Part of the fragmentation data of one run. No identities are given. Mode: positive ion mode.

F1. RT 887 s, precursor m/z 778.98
355.42; 100,
223.28; 87,
173.54; 84,
299.36; 75,
429.51; 54,
225.27; 38,
359.38; 34,
371.47; 27,
285.29; 23,
300.36; 23,
372.47; 20,
430.51; 20,
356.42; 18,
285.17; 15,
310.03; 14,
182.64; 14,
360.38; 14,
339.68; 14,
244.19; 13,
538.77; 13,
451.71; 13,
286.29; 13

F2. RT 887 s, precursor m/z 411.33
411.33; 100,
173.54; 12,
146.85; 5,
81.03; 5,
394.72; 5,
367.44; 5,
237.59; 5,
76.40; 5,
133.22; 5,
186.76; 4,
327.28; 4,
164.00; 4,
235.57; 4,
98.72; 4,
111.24; 4,
77.05; 4,
101.01; 4,
116.01; 3

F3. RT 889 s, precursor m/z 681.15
495.76; 100,
664.11; 85,
665.12; 54,
551.88; 52,
607.99; 52,
496.76; 35,
439.64; 35,
609.00; 26,
552.88; 23,
440.64; 9,
383.52; 8

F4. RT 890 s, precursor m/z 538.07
282.56; 100,
281.57; 31,
299.60; 29,
538.07; 26,
283.56; 20,
300.61; 6,
173.54; 4

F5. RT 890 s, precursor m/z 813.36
313.58; 100,
552.05; 40,
553.05; 30,
314.59; 27,
539.82; 14,
540.83; 8,
239.47; 7,
465.71; 6,
173.54; 5,
95.18; 4,
173.55; 4,
109.21; 4

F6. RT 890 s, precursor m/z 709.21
495.76; 100,
664.12; 89,
665.12; 65,
551.88; 60,
608.00; 59,
496.76; 33,
609.00; 30,
439.64; 29,
552.88; 29,
173.54; 19,
709.22; 15,
440.65; 11,
383.52; 8,
666.12; 4

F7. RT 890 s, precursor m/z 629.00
629.00; 100,
516.76; 24,
404.52; 15,
415.67; 12,
133.22; 11,
89.15; 9,
517.77; 7,
629.12; 5,
136.17; 4,
405.53; 4,
134.19; 3,
416.67; 3,
588.13; 3,
248.41; 3,
173.55; 3,
177.29; 2,
355.42; 1,
356.42; 1,
298.16; 1,
223.28; 1,
190.87; 1,
254.82; 1

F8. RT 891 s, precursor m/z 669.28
283.54; 100,
311.60; 89,
669.28; 68,
173.55; 24,
284.55; 21,
312.61; 20,
173.54; 14,
162.09; 7,
173.95; 6,
297.26; 6,
563.11; 6,
174.13; 6,
372.18; 6,
371.64; 6,
333.28; 6,
272.59; 5,
246.25; 5,
111.19; 5

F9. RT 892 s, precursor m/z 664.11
495.76; 100,
551.88; 53,
439.64; 47,
607.99; 39,
496.76; 34,
664.11; 29,
552.88; 22,
609.00; 21,
383.52; 16,
440.64; 13,
327.40; 4,
173.55; 3

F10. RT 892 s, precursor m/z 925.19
173.54; 100,
355.42; 36,
285.29; 23,
356.42; 22,
357.42; 16,
299.36; 16,
359.38; 15,
371.47; 15,
842.33; 13,
360.39; 12,
301.36; 12,
282.33; 11,
477.30; 10,
431.51; 9,
376.14; 9,
287.29; 8,
372.47; 8,
431.05; 8,
167.37; 8,
337.95; 8,
316.97; 8,
244.38; 7

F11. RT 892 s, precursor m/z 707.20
495.76; 100,
608.00; 71,
551.88; 70,
665.12; 58,
664.12; 57,
496.77; 47,
439.64; 42,
552.88; 39,
609.00; 37,
440.65; 16,
666.13; 15,
610.01; 14,
497.77; 13,
383.52; 9,
553.89; 6,
384.53; 5,
146.85; 5,
173.55; 5,
441.65; 4,
146.86; 4,
611.01; 4,
327.40; 4

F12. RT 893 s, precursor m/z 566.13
282.56; 100,
310.62; 93,
566.13; 71,
299.60; 36,
281.57; 35,
309.63; 34,
327.66; 32,
311.62; 24,
283.56; 18,
173.55; 9,
300.61; 9,
328.67; 7,
173.54; 7

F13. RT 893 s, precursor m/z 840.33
840.33; 100,
583.83; 55,
584.84; 34,
313.58; 32,
173.54; 25,
579.10; 22,
314.59; 21,
339.63; 16,
340.63; 15,
271.25; 10,
329.35; 9,
578.09; 9,
580.10; 7,
173.55; 7,
109.21; 5,
539.82; 5,
448.61; 4,
232.35; 3,
93.48; 3,
168.36; 3,
93.48; 3,
159.94; 3

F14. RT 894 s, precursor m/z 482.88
283.46; 100,
89.15; 59,
133.22; 48,
284.46; 15,
177.29; 14,
173.54; 7,
465.84; 6,
482.88; 4,
130.22; 4,
239.39; 4,
134.22; 3

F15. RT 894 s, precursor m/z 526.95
327.53; 100,
133.22; 74,
89.15; 65,
328.53; 22,
177.29; 21,
526.95; 18,
173.55; 8,
239.39; 5,
509.91; 5,
510.92; 5,
283.46; 5,
134.22; 4,
221.36; 3

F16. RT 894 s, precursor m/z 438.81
239.39; 100,
89.15; 44,
133.22; 40,
240.39; 9,
177.29; 6,
421.77; 6,
151.25; 4,
195.32; 4

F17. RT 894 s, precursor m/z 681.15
495.76; 100,
551.88; 59,
664.11; 58,
607.99; 50,
665.12; 35,
496.76; 35,
439.64; 34,
552.88; 25,
609.00; 24,
440.64; 9,
383.52; 8

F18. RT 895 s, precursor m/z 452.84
239.39; 100,
89.15; 62,
133.22; 53,
240.39; 11,
177.29; 8,
195.32; 5,
151.25; 4,
435.80; 4,
163.29; 3,
317.51; 3,
173.54; 3

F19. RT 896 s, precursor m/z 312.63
256.52; 100,
312.64; 36,
312.67; 21,
173.55; 18,
297.58; 17,
173.54; 12,
257.52; 9,
78.18; 6,
161.26; 5,
240.54; 5,
271.55; 5,
73.92; 5,
58.40; 4,
196.72; 4,
63.98; 4,
276.43; 4,
136.91; 4,
168.31; 4,
58.28; 4,
89.93; 4,
81.62; 4

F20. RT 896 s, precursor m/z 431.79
148.22; 100,
165.27; 44,
431.79; 32,
309.63; 24,
147.24; 16,
173.54; 13,
105.14; 9,
310.62; 8,
149.23; 7,
310.64; 4

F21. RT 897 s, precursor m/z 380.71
195.32; 100,
89.15; 50,
173.54; 29,
133.22; 25,
363.67; 14,
196.32; 11,
177.29; 7,
107.18; 7,
71.16; 6,
142.51; 4,
279.19; 4,
151.25; 4,
281.14; 4,
117.73; 4,
84.57; 4,
300.55; 3,
173.04; 3,
144.13; 3,
112.96; 3,
129.67; 3,
262.33; 3

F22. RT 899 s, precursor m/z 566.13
282.56; 100,
310.62; 96,
566.13; 67,
299.60; 34,
281.57; 34,
309.63; 31,
327.66; 31,
311.62; 24,
283.56; 20,
328.67; 7,
300.61; 6,
173.54; 4

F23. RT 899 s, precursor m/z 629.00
629.00; 100,
516.76; 20,
404.52; 14,
89.15; 7,
133.22; 7,
517.77; 6,
173.55; 6,
415.67; 6,
136.17; 3,
405.53; 3,
629.12; 3,
134.19; 2,
588.13; 2,
248.41; 1,
177.29; 1,
416.67; 1,
589.14; 1,
173.54; 1

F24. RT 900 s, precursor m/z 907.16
840.33; 100,
355.42; 83,
359.38; 72,
299.36; 62,
429.51; 61,
430.52; 58,
431.51; 56,
841.33; 49,
356.42; 47,
173.54; 45,
221.30; 45,
225.27; 44,
357.42; 40,
583.83; 40,
239.33; 38,
285.29; 30,
360.39; 27,
361.38; 25,
149.19; 24,
167.22; 24,
301.36; 19,
300.36; 16

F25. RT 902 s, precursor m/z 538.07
282.56; 100,
299.60; 35,
281.57; 33,
538.07; 33,
283.56; 20,
300.61; 8,
173.54; 4

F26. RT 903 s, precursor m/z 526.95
327.53; 100,
133.22; 66,
89.15; 58,
328.53; 20,
177.29; 16,
526.95; 15,
130.22; 7,
173.55; 5,
509.91; 5,
173.54; 4,
510.92; 3,
221.36; 3,
283.46; 3,
239.39; 3

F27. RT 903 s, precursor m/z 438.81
239.39; 100,
89.15; 51,
133.22; 44,
177.29; 9,
240.39; 9,
151.25; 5,
195.32; 4,
421.77; 4

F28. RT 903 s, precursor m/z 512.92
327.53; 100,
133.22; 73,
89.15; 70,
512.92; 18,
328.53; 18,
177.29; 17,
173.54; 16,
495.88; 9,
130.21; 8,
283.46; 7,
496.88; 5,
134.22; 5,
239.39; 4,
87.13; 4,
178.29; 3

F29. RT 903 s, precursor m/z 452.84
239.39; 100,
89.15; 59,
133.22; 44,
240.39; 11,
177.29; 10,
435.80; 6,
173.55; 5,
151.25; 5,
195.32; 3

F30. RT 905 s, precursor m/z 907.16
429.51; 100,
355.42; 98,
239.33; 84,
359.38; 82,
840.33; 76,
299.36; 71,
173.54; 61,
430.52; 54,
356.42; 45,
285.29; 44,
225.27; 42,
360.39; 35,
167.22; 30,
300.36; 27,
190.26; 26,
583.83; 23,
114.19; 18,
382.42; 17,
240.33; 14,
415.45; 11,
295.40; 9,
419.41; 9

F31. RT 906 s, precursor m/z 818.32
592.08; 100,
593.09; 90,
173.54; 45,
818.32; 38,
353.62; 23,
579.86; 11,
354.62; 8,
580.86; 6,
282.56; 5,
288.52; 5,
707.41; 5,
278.21; 5,
190.28; 4,
215.33; 4,
255.26; 4,
203.28; 4,
156.08; 4,
180.40; 3

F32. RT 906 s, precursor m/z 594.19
310.62; 100,
594.19; 42,
309.63; 33,
327.66; 27,
311.62; 22,
328.67; 8,
338.68; 8,
282.56; 7,
146.85; 4,
173.55; 3

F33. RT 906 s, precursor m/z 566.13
282.56; 100,
310.62; 96,
566.13; 60,
309.63; 30,
281.57; 28,
299.60; 27,
327.66; 25,
311.62; 23,
283.56; 20,
328.67; 7,
300.61; 6

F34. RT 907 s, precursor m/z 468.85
283.46; 100,
89.15; 59,
133.22; 49,
173.54; 23,
284.46; 13,
177.29; 13,
239.39; 11,
451.81; 9,
130.22; 5,
195.32; 5,
468.85; 3

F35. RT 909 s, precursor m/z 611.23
566.13; 100,
310.62; 80,
282.56; 78,
567.13; 44,
327.66; 35,
299.60; 33,
281.57; 30,
309.63; 24,
173.54; 18,
283.56; 15,
311.62; 15,
328.67; 6,
356.42; 5,
555.94; 5,
189.02; 4,
601.21; 4,
436.46; 4,
173.53; 4,
311.60; 4,
99.60; 4,
577.28; 4,
221.14; 4

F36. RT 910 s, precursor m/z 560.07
560.07; 100,
173.54; 28,
84.07; 5,
519.77; 4,
442.22; 4,
123.17; 4,
269.51; 4,
333.69; 4,
172.30; 4,
114.53; 4,
117.47; 4,
82.46; 4,
98.09; 3,
528.96; 3,
227.69; 3,
398.16; 3,
169.34; 3,
103.85; 3

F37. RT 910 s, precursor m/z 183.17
142.12; 100,
119.09; 46,
59.99; 24,
155.14; 20,
114.08; 19,
173.54; 8,
183.19; 8,
132.11; 7,
73.01; 4,
101.06; 4,
183.17; 4,
57.00; 4

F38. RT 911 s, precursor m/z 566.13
282.56; 100,
310.62; 96,
566.13; 62,
299.60; 35,
281.57; 34,
327.66; 33,
309.63; 33,
311.62; 22,
283.56; 21,
328.67; 9,
300.61; 9

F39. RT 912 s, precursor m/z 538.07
282.56; 100,
299.60; 44,
281.57; 37,
538.07; 31,
283.56; 21,
300.61; 11,
173.54; 3

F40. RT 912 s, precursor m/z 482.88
283.46; 100,
89.15; 63,
133.22; 46,
284.46; 16,
177.29; 15,
465.84; 6,
482.88; 6,
195.32; 4,
239.39; 3,
173.55; 3

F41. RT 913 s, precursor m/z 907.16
355.42; 100,
359.38; 88,
429.51; 88,
299.36; 83,
239.33; 82,
840.33; 76,
430.52; 61,
173.54; 41,
225.27; 40,
356.42; 39,
360.39; 31,
167.22; 28,
285.29; 23,
583.83; 21,
300.36; 21,
190.26; 20,
114.19; 20,
240.33; 18,
382.42; 17,
295.40; 12,
415.45; 12,
419.41; 11

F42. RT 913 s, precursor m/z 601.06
89.15; 100,
133.22; 98,
415.67; 86,
173.54; 50,
453.81; 42,
425.75; 37,
601.06; 34,
177.29; 30,
327.50; 24,
95.18; 24,
416.67; 23,
560.07; 21,
454.81; 16,
173.54; 14,
561.08; 11,
584.02; 8,
426.75; 8,
134.22; 8,
81.15; 7,
135.18; 6,
298.83; 6,
155.35; 6

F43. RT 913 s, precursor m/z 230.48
230.48; 100,
58.12; 60,
145.13; 14,
173.54; 9,
212.45; 8,
144.12; 8,
62.12; 6,
54.65; 5,
70.05; 5,
80.35; 5,
57.84; 5,
132.56; 5,
102.58; 5,
165.50; 4,
91.19; 4,
71.16; 4,
56.55; 4,
61.99; 4,
77.09; 4,
57.39; 4,
63.38; 4,
64.06; 4

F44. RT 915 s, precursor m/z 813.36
313.58; 100,
552.05; 38,
553.06; 31,
314.59; 31,
539.82; 15,
173.54; 9,
540.83; 7,
239.47; 7,
465.71; 4,
95.18; 3,
109.21; 3

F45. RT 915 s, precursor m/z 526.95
327.53; 100,
89.15; 67,
133.22; 63,
328.53; 19,
177.29; 17,
526.95; 12,
173.54; 7,
283.46; 5,
509.91; 4,
134.22; 4,
130.22; 4,
239.39; 4,
221.36; 4

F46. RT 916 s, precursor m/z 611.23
566.13; 100,
282.56; 83,
310.62; 78,
567.13; 45,
299.60; 34,
327.66; 26,
281.57; 26,
309.63; 23,
311.62; 16,
283.56; 15,
173.54; 8,
300.61; 7,
328.67; 7,
173.55; 6

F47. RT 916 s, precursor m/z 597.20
566.13; 100,
310.62; 85,
282.56; 85,
567.13; 65,
327.66; 47,
299.60; 43,
281.57; 40,
309.63; 38,
283.56; 23,
311.62; 23,
146.85; 12,
597.20; 10,
173.55; 8,
279.36; 8,
132.77; 7,
146.86; 7,
154.10; 7,
233.59; 7,
125.46; 7,
109.27; 6,
137.53; 6,
161.64; 6

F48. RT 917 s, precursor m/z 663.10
233.38; 100,
495.76; 91,
551.88; 54,
607.99; 44,
439.64; 39,
234.39; 19,
173.54; 15,
383.52; 10,
146.85; 3,
399.65; 3

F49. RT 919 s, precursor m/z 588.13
173.54; 100,
195.32; 35,
463.21; 19,
195.01; 19,
292.15; 19,
168.44; 19,
89.15; 19,
255.48; 18,
185.24; 17,
371.61; 16,
78.35; 16,
116.78; 16,
536.15; 16,
84.32; 16,
190.65; 15,
279.51; 15,
166.80; 15,
173.56; 15,
277.98; 15,
108.28; 14,
97.04; 14,
146.00; 14

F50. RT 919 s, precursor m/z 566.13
282.56; 100,
310.62; 97,
566.13; 79,
299.60; 37,
281.57; 36,
309.63; 35,
327.66; 34,
283.56; 21,
311.62; 21,
328.67; 9,
300.61; 9

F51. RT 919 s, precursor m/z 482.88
283.46; 100,
89.15; 75,
133.22; 50,
177.29; 16,
284.46; 13,
173.54; 10,
482.88; 6,
195.32; 6,
465.84; 5,
134.22; 4,
239.39; 3,
90.15; 3,
130.22; 3

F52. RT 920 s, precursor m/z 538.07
282.56; 100,
538.07; 35,
281.57; 34,
299.60; 31,
283.56; 21,
300.61; 8

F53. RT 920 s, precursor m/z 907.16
355.42; 100,
429.51; 85,
359.38; 78,
239.33; 73,
299.36; 63,
840.33; 62,
430.51; 56,
356.42; 40,
360.39; 34,
225.27; 28,
285.29; 23,
167.22; 23,
190.26; 18,
300.36; 18,
173.55; 17,
382.42; 16,
114.19; 15,
419.41; 14,
583.83; 12,
173.54; 12,
240.33; 10,
322.40; 9

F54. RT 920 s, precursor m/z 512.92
327.53; 100,
89.15; 80,
133.22; 64,
177.29; 16,
512.92; 15,
328.53; 14,
283.46; 10,
495.88; 8,
173.54; 7,
221.36; 5,
239.39; 4,
134.22; 4

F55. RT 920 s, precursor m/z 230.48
230.48; 100,
58.12; 59,
173.54; 20,
145.13; 12,
173.55; 12,
62.12; 11,
57.13; 9,
122.09; 8,
212.45; 7,
107.01; 6,
152.19; 6,
109.33; 6,
123.41; 6,
135.66; 6,
110.93; 5,
98.07; 5,
61.20; 5,
89.70; 5,
133.43; 5,
68.97; 5,
68.57; 4

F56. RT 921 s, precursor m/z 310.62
310.62; 100,
135.18; 20,
161.26; 19,
173.54; 14,
270.55; 6,
72.15; 4,
101.49; 3,
80.98; 3,
63.09; 3,
74.94; 3,
140.93; 3,
211.69; 3,
194.22; 3,
64.33; 3,
61.60; 3,
103.93; 3,
60.33; 2

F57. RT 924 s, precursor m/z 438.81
239.39; 100,
89.15; 83,
240.39; 74,
133.22; 63,
173.54; 48,
134.22; 26,
173.55; 20,
90.15; 19,
423.75; 14,
177.29; 12,
130.22; 9,
151.25; 8,
71.16; 7,
422.77; 7,
241.39; 7,
283.46; 7,
195.32; 7,
113.07; 6,
206.82; 6,
102.43; 5,
211.93; 5,
119.05; 5

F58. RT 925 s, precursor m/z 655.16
311.60; 100,
312.61; 20,
173.54; 13,
146.85; 7,
639.12; 5,
655.16; 4,
329.57; 4,
163.65; 4,
237.48; 4,
194.31; 4,
173.56; 4,
315.80; 4,
360.45; 4,
103.36; 3,
146.83; 3,
130.04; 3,
89.15; 3,
138.34; 3,
191.11; 3

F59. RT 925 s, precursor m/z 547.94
305.44; 100,
193.20; 62,
173.54; 51,
346.51; 35,
173.33; 16,
306.45; 14,
323.47; 12,
234.27; 12,
347.51; 10,
151.25; 9,
117.21; 9,
548.10; 9,
194.21; 8,
113.24; 7,
195.32; 7,
349.83; 6,
110.56; 6,
478.42; 6,
192.86; 6,
539.84; 6,
99.10; 6,
154.51; 6

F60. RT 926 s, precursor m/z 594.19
311.62; 100,
310.62; 66,
173.55; 48,
310.64; 28,
309.63; 27,
328.67; 24,
327.66; 20,
173.54; 12,
312.63; 8,
529.27; 7,
552.21; 7,
525.31; 7,
113.87; 6,
209.63; 6,
445.97; 6,
80.41; 6,
124.26; 6,
128.71; 6,
505.31; 6,
79.69; 6,
115.99; 5,
75.45; 5

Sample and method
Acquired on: Orbitrap ID-X
Study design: Interlaboratory comparison of LC-MS analysis of marine dissolved organic matter and algal extracts. Samples include algal extracts (A), a mixture (M), and dilutions/mixtures thereof, with blanks and QC mixes measured in triplicate in positive mode.
Run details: run type: blank; method: Orbitrap ID-X, positive mode, MS2
Data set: DOM Interlab-LCMS 2021 - lab13
Keywords: DOM, Interlab study
Repository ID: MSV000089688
